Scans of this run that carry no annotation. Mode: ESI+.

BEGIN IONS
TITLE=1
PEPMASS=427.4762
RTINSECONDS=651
123.1633 119
149.1024 91
191.1118 52
213.0824 67
219.1490 79
229.2159 63
231.2151 63
245.1864 52
251.0627 52
259.1122 63
261.0841 261
267.1290 184
269.1266 84
271.1710 116
281.2505 51
283.1098 92
284.2633 74
285.2094 177
287.1114 223
307.1381 57
309.3117 158
311.1521 59
321.2455 70
322.1374 67
325.1848 94
327.3907 85
339.2084 311
340.1796 89
357.2617 68
369.2677 241
391.2810 173
392.3082 61
408.1932 81
408.9602 57
409.2758 999
410.2786 170
END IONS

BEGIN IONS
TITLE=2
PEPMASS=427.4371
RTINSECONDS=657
135.0406 51
149.1302 48
219.1403 49
229.1557 102
231.0517 67
255.1649 109
256.1612 96
257.1086 61
265.1755 60
266.0876 74
267.1353 71
270.1384 67
271.1324 100
281.1205 56
283.1122 195
284.1547 244
285.2105 118
286.1108 51
287.1985 89
301.1423 85
302.0776 193
309.2979 390
310.2997 100
321.2265 84
324.3030 49
327.2374 51
339.1994 193
367.2271 57
380.2390 152
390.2555 140
391.2708 150
407.2719 115
408.2458 584
409.2580 999
410.2961 266
411.1522 56
END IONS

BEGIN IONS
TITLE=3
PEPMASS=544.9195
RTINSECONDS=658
159.1236 42
173.1531 45
175.1523 150
267.1432 42
269.0745 103
281.1297 44
291.2911 87
295.2200 52
329.2411 46
334.8437 44
335.0776 70
359.1546 43
377.3233 999
378.3122 304
379.2941 76
383.4539 45
393.2696 219
394.2520 63
403.1782 99
411.3063 235
412.2741 58
421.1469 56
481.1494 47
525.3808 58
526.2811 261
527.1334 78
528.3341 48
529.3200 674
END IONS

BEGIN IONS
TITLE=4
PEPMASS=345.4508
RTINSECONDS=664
147.0890 43
149.1101 44
161.1313 74
187.1586 118
189.1615 199
191.1723 188
201.1818 58
203.1064 66
205.0590 44
225.1896 58
235.1574 122
237.1810 112
239.1012 72
253.1333 125
263.1654 40
267.2386 47
271.0986 67
277.1560 126
278.1936 51
285.2139 86
295.2046 831
296.1308 219
309.1133 52
313.1788 494
314.2130 99
327.1985 999
328.2205 191
END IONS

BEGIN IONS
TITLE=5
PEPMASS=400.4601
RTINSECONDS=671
196.0836 133
200.1221 41
201.1642 232
231.1651 42
332.1797 108
338.2140 113
356.2110 332
357.1741 54
372.2778 154
382.1996 999
383.2157 281
END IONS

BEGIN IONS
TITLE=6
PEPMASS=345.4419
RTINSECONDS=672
119.0116 69
123.1033 69
133.1579 76
161.1721 63
163.0505 62
175.1124 100
188.9921 115
191.1211 244
201.0943 125
205.1973 90
207.0218 64
213.0744 55
216.9602 88
221.0696 61
225.0801 117
229.1104 75
235.1620 85
237.1588 69
244.0217 56
244.8904 109
253.1292 147
263.2436 143
267.1986 254
277.1342 194
285.1940 125
286.1667 66
289.1466 86
295.1952 798
296.2251 97
309.1130 57
310.3650 60
313.1510 470
313.3566 96
326.3118 326
327.2296 999
328.2191 244
END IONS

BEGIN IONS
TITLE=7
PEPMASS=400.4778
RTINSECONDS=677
145.1073 42
196.0759 129
201.1635 221
202.2050 50
229.2101 67
288.1826 42
302.1795 57
311.2854 685
312.2880 100
328.2136 63
332.1727 78
338.2235 82
356.1987 338
357.2599 90
372.2091 131
382.1926 999
383.2058 240
END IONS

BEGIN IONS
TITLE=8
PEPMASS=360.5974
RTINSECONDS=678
268.2967 999
269.2787 168
341.3219 134
342.2377 43
END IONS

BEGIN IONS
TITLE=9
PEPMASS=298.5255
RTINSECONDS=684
135.0505 220
139.9910 136
175.0842 104
177.1501 100
180.0531 322
185.8964 89
186.9898 90
198.9908 169
229.0847 76
241.0848 101
243.2094 96
251.1173 230
255.8966 125
261.1512 133
278.1902 276
279.1263 999
280.9928 102
282.9907 365
END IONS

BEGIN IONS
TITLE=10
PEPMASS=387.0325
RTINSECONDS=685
121.0773 78
149.1792 215
161.1140 55
163.1785 103
165.1009 50
173.1689 86
174.0839 43
177.1775 148
181.1917 55
185.1269 58
189.1182 62
225.1488 50
245.2397 59
247.1877 71
255.1965 51
263.2287 45
285.2585 101
287.1339 88
299.2046 125
313.2488 54
322.1468 44
323.2322 205
324.2404 80
325.2764 196
326.1691 58
329.3357 44
341.2309 391
342.2971 70
345.0868 52
351.2545 210
359.2639 340
367.2888 204
368.2574 205
369.2592 999
370.2246 116
371.2047 61
END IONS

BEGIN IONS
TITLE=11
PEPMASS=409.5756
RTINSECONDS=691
143.1182 60
165.0412 56
185.1822 84
186.1328 41
195.1354 105
209.0736 55
211.0588 45
213.0963 386
214.1791 58
223.1862 121
225.0952 62
227.1272 75
235.1110 56
237.1721 60
249.2148 73
251.1192 105
252.1443 56
261.1983 47
263.2048 126
265.1358 163
266.1244 82
267.1553 999
268.1628 255
279.1815 73
281.1760 77
291.1771 113
293.1941 50
295.1934 179
303.2139 70
307.1642 128
309.2057 594
310.1923 148
321.2018 346
322.2007 80
391.2737 334
392.2964 98
END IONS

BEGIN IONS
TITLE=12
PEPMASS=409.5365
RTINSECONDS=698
177.2228 57
185.1182 50
195.0756 63
209.0778 51
213.1313 262
214.0983 78
223.0761 78
227.1203 95
229.0795 42
235.1413 43
237.1015 41
249.0986 102
251.1420 83
263.1031 112
265.1037 140
267.1510 999
268.1375 304
269.0967 62
270.1264 55
289.1362 46
291.2039 53
293.1256 60
295.2150 62
307.1476 118
308.2628 62
309.1675 445
310.1398 179
321.1606 257
322.1577 97
334.0239 110
335.1375 90
378.0989 198
390.2239 52
391.2425 272
392.2969 68
393.3743 44
END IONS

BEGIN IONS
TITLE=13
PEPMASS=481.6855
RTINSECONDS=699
283.1422 420
355.1981 999
356.2227 185
465.2881 310
END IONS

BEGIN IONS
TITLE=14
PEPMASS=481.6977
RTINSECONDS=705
177.0489 48
283.1419 734
284.1462 84
355.1936 447
356.2184 125
372.2121 45
463.2522 88
465.2776 999
466.3454 164
END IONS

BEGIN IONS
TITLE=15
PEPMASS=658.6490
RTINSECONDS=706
265.1030 48
270.8569 41
271.2309 76
459.2216 371
553.3506 54
597.4075 60
639.2177 44
640.3228 96
640.8375 50
641.3553 999
642.3533 194
END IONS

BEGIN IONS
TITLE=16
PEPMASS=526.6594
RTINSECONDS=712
327.1758 185
328.1995 42
509.3322 999
510.2975 267
END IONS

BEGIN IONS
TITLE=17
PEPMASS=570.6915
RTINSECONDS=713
177.1477 53
283.1912 52
371.1977 378
372.2108 95
427.3717 61
465.2703 54
553.3317 999
554.3514 271
END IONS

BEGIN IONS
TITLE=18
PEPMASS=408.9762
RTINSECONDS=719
169.1134 91
171.1008 345
173.1045 828
183.1699 99
185.0970 120
187.0530 116
195.1037 128
197.1146 205
199.1399 171
209.1134 231
211.1189 220
213.1208 286
223.1842 126
225.1340 133
227.0916 121
237.1721 139
239.1491 106
247.1788 94
249.1404 226
251.1754 262
265.1512 746
266.1417 189
267.1584 999
268.1110 172
269.2012 89
279.1737 104
283.0992 134
289.1634 123
293.1509 151
303.1866 92
307.2029 133
309.1842 120
321.2215 322
389.2295 277
391.2944 681
392.2447 137
END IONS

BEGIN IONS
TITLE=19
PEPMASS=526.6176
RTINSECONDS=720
177.0916 43
221.0859 55
327.1982 585
328.1393 51
393.3571 43
508.3041 47
508.8600 76
509.3414 999
510.3367 310
END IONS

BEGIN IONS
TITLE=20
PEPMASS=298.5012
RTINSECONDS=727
123.0218 284
133.1467 666
138.9911 426
145.0212 347
162.9279 222
173.1471 568
180.0528 215
182.1785 357
185.8835 267
213.0554 314
215.1468 255
237.0218 778
241.2094 248
253.1508 219
261.0218 620
262.9687 814
265.1464 216
279.1047 999
279.7137 352
280.1849 699
280.8383 999
281.0077 265
288.8345 289
296.1544 500
END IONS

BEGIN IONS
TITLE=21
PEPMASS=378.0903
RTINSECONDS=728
109.1319 67
129.0500 169
135.1111 46
142.1088 135
143.0915 63
144.1659 46
145.0866 48
149.1180 47
155.1104 130
157.1326 749
158.0838 78
159.1096 999
160.1023 93
169.1332 57
171.0822 999
172.1729 105
183.1068 172
185.1228 260
195.1088 305
197.1297 344
199.1119 72
209.1374 93
211.1272 140
225.1487 63
237.0490 143
251.1439 451
252.1665 77
253.1681 471
254.1574 83
265.1013 50
279.1923 72
283.2464 61
293.2066 400
294.1509 60
307.2300 176
360.1001 62
END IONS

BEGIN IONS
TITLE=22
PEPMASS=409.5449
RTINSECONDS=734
123.1372 43
155.1376 61
187.1618 43
199.1394 76
211.1646 650
212.1895 105
213.1110 48
225.1540 92
227.1313 41
251.1751 92
253.1105 49
265.1472 49
267.1376 96
269.1526 999
270.1743 204
284.1550 41
285.1658 107
321.2108 58
391.2630 236
392.3103 64
END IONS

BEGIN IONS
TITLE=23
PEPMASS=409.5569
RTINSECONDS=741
123.1452 40
173.1697 46
183.1214 49
195.0958 58
199.1426 44
211.1156 645
212.1315 138
215.1274 53
225.1516 61
251.1385 95
265.1492 89
267.1357 124
269.1483 999
270.1835 155
281.1937 45
285.1417 64
321.1473 48
391.2271 331
392.2924 83
END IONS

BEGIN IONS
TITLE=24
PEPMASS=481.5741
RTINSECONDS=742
283.1746 79
355.2096 999
356.1997 200
465.3016 169
END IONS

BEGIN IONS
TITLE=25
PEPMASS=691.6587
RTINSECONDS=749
379.2303 348
380.2816 50
381.0653 69
409.8436 67
410.1808 114
413.3302 119
417.0561 85
435.3243 395
436.2644 52
452.3734 351
453.2823 999
454.2783 376
463.1273 59
474.2717 84
477.3351 57
511.3640 67
517.2745 57
519.3251 71
523.1959 99
523.8682 55
532.3032 96
534.1510 57
549.3639 92
553.3328 93
571.4010 106
573.3351 102
574.9906 51
603.5220 50
610.1595 48
611.2431 54
643.8356 60
645.7746 48
672.9336 90
673.2775 65
675.3404 289
681.8032 77
END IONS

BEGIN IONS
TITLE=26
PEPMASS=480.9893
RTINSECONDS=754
283.1393 48
303.1074 51
318.1190 71
319.1070 64
355.2699 40
433.2544 282
434.2673 72
443.2248 533
444.2297 127
461.2397 999
462.2070 335
463.1981 69
465.2879 50
END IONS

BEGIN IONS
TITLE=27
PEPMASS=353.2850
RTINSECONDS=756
133.1781 280
163.2093 343
175.0764 163
213.1690 477
268.1781 231
277.0221 217
295.1468 167
305.2296 674
306.0027 223
311.0525 227
312.1793 178
314.1476 275
317.2194 719
330.1358 160
331.7891 206
333.1326 430
333.7185 259
334.2541 999
335.2534 866
336.2236 687
END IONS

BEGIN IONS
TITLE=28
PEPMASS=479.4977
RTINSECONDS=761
368.0975 49
387.2079 999
388.1553 215
433.2636 111
434.3283 132
435.3728 62
443.2403 213
451.2270 96
460.1347 52
461.2488 348
462.2899 55
463.1901 104
END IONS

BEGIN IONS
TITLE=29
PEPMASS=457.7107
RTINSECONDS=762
212.2325 254
213.1559 43
215.1136 49
245.1046 185
247.1329 131
248.0709 57
279.2515 52
281.1611 43
283.2599 77
284.1769 60
285.1951 44
310.2200 47
311.3421 63
323.3338 50
331.1350 46
332.3007 42
345.1085 58
366.4159 752
367.3419 250
392.7718 42
397.3725 999
398.3503 204
399.4600 50
413.3205 84
421.2332 339
422.2227 162
423.3368 80
437.6545 41
438.2967 228
439.2676 727
440.2751 216
441.2708 236
END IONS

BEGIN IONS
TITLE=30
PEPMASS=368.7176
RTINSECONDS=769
175.1957 48
269.1912 59
281.1940 50
285.1938 42
295.1782 43
299.1931 42
309.3545 45
313.1985 122
323.2528 393
324.3876 63
325.2148 82
333.2453 103
351.2631 999
END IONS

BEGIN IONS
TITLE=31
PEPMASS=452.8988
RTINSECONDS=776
172.1895 58
239.1878 119
295.1168 76
309.1281 282
310.3702 108
311.1641 44
312.3871 999
314.3506 45
325.1238 251
407.2908 49
410.2044 82
411.1910 491
413.2367 413
431.8315 82
432.1852 71
433.0086 69
433.3364 103
433.7485 61
433.9860 43
435.3250 369
436.2681 73
END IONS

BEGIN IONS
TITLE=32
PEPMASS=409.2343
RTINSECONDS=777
195.0966 145
209.1395 77
211.1098 321
212.1725 85
223.1072 102
227.0974 86
229.1761 73
237.1933 125
239.0621 83
249.1268 84
251.1074 89
265.1230 170
266.1431 172
267.1374 415
268.1046 222
269.1474 224
271.1141 173
281.2297 120
283.1716 329
284.1515 587
285.1536 392
293.2014 71
295.1321 82
309.2042 106
321.1236 101
325.1342 98
339.1544 83
351.3293 104
362.2051 108
363.2736 96
365.2821 195
389.2251 77
390.2402 76
391.2656 999
392.1775 148
392.3604 74
END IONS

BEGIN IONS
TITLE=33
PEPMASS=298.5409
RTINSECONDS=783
144.0841 169
150.0526 166
151.0521 166
172.9996 999
177.0546 305
180.1063 521
182.1467 195
211.1920 693
227.2404 187
250.8017 259
251.0915 175
253.9595 205
256.0872 304
268.2480 318
270.1778 205
271.2720 260
279.0756 561
279.2267 380
280.2039 376
281.2089 225
286.2094 531
END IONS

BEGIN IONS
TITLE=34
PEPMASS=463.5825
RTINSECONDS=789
171.0789 157
179.0340 65
199.1588 67
221.1771 47
255.2718 63
333.3494 54
350.1155 42
355.1706 999
356.2265 81
357.1459 49
365.0238 45
370.7420 69
374.9616 71
395.2095 50
401.1469 68
405.2134 41
419.2915 119
434.9775 43
442.1538 60
444.1114 75
444.7126 74
445.2519 300
446.2202 150
446.8659 41
447.1507 59
447.4916 62
END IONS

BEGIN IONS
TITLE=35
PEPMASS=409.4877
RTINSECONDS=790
125.1269 316
157.1049 70
162.0668 61
165.0531 68
171.1758 153
173.1169 76
189.1908 74
190.0854 58
193.1396 56
201.9279 72
207.0534 63
211.1662 83
225.2394 147
249.1207 177
250.2064 96
255.2256 57
265.1343 444
266.2571 62
267.1180 333
268.1077 94
269.1059 113
283.0490 147
284.1496 64
285.1231 105
292.6803 94
295.1748 76
308.2008 95
321.1703 164
337.3050 55
349.2346 71
366.2463 141
373.3465 120
390.4011 61
391.2203 999
392.3011 299
393.2625 144
END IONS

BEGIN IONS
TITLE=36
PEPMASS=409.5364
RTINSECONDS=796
125.1268 137
150.0780 71
189.0357 102
195.1101 62
199.1104 46
211.0420 98
213.1194 60
215.1422 53
219.1146 65
226.0750 61
239.1104 73
250.1285 74
265.0510 139
267.1721 224
268.1086 74
269.0964 97
283.1827 368
284.1732 74
285.0642 162
288.1118 51
289.0046 53
295.0925 52
339.1537 51
363.0386 233
363.3322 49
364.2444 63
365.2120 96
366.2453 81
367.2925 73
373.2650 52
375.1322 51
380.2361 87
390.1664 55
390.8305 173
391.2830 999
392.2021 191
END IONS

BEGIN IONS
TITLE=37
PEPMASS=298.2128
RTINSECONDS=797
133.1217 102
134.1166 992
135.0546 123
148.0089 734
162.1660 166
182.1781 105
191.2094 128
196.2260 162
200.0536 114
210.1401 999
211.2103 855
212.0359 172
224.1956 223
225.2111 667
226.0840 114
227.1782 200
239.1476 392
240.1594 102
241.1540 289
250.9641 350
253.1666 548
256.1396 117
263.2523 155
267.1469 102
269.1191 119
276.9906 268
278.1151 351
279.2057 371
280.1640 363
END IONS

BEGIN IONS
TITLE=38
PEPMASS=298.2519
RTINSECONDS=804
133.1734 230
139.1155 164
164.0843 717
176.1469 740
177.1155 190
180.0802 352
186.0645 300
187.0665 575
199.0862 808
207.1791 503
209.8966 299
219.0221 287
220.0845 423
224.1363 642
225.2718 183
230.1154 265
237.1776 147
238.0842 448
239.1465 184
246.2095 696
250.8002 215
252.8679 699
259.1779 356
261.0878 175
269.2405 337
270.2717 209
275.0103 514
279.0138 999
280.1176 269
284.0844 194
296.3624 283
END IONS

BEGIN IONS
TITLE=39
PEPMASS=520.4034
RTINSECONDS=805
177.0349 64
233.0784 42
309.2496 395
310.2328 54
452.8583 43
475.2182 47
484.3218 51
501.1964 46
502.1563 55
503.2805 999
504.2913 160
END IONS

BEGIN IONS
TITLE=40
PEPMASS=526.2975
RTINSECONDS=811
145.1040 47
177.1098 68
189.0892 61
221.0540 69
257.1649 88
270.3004 181
271.2576 130
283.2560 412
284.2600 155
297.2911 86
298.2442 49
300.9860 101
315.1810 68
325.3947 40
327.1470 757
328.2324 97
339.2309 229
340.3268 47
421.3427 49
447.2393 54
451.3220 287
469.2284 48
488.4650 48
491.3764 78
506.3931 110
507.3013 445
508.0087 49
508.3361 246
509.3126 999
510.2654 219
517.3656 48
518.2369 56
END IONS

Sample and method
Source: Fungi
Acquired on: amaZon X
Preparation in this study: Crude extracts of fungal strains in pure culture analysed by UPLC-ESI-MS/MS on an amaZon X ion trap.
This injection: material: crude extract of pure fungal culture; setting: root endosphere isolate; method: UPLC-ESI-MS/MS, amaZon X
Project: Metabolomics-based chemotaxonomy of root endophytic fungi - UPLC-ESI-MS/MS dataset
